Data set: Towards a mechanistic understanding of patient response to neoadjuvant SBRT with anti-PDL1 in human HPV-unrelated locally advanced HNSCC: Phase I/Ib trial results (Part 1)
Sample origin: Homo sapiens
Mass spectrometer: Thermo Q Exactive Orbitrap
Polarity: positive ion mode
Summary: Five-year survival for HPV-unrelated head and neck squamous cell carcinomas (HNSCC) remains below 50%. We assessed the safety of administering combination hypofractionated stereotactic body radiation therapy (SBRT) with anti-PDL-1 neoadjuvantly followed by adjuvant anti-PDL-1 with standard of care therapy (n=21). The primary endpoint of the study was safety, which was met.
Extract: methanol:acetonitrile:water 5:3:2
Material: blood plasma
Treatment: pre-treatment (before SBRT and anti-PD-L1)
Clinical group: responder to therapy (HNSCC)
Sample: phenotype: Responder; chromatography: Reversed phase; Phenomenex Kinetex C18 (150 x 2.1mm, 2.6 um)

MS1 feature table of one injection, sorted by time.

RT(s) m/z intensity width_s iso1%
287 359.028 1.9e4 6 -
287 149.071 1.8e4 3 -
288 176.010 2.3e4 8 -
288 447.099 1.9e4 4 -
288 91.543 2.9e4 12 -
288 73.029 2.1e4 7 -
289 193.122 2.4e4 12 -
289 138.995 2.4e4 5 -
289 85.085 2.3e4 5 -
289 629.153 2.1e4 4 -
289 163.112 2.1e4 6 -
290 127.075 5.6e4 3 -
290 510.186 2.5e4 3 -
290 368.999 2.0e4 4 -
291 141.102 2.0e4 4 -
291 107.071 2.0e4 4 -
291 125.038 2.0e4 2 -
292 118.035 2.5e4 2 -
292 146.060 1.6e4 4 -
292 76.077 2.0e4 6 -
293 147.076 2.5e4 6 -
293 197.117 2.2e4 8 -
293 269.247 2.1e4 7 -
293 595.135 2.3e4 10 -
294 159.102 1.6e4 3 -
294 168.055 2.4e4 5 -
294 88.526 2.0e4 3 -
294 133.097 1.9e4 6 -
294 201.148 1.5e4 3 -
295 267.268 1.8e4 5 -
296 359.028 2.2e4 6 -
296 101.528 2.0e4 4 -
296 225.185 2.0e4 8 -
297 196.126 2.1e4 10 -
297 88.113 2.1e4 4 -
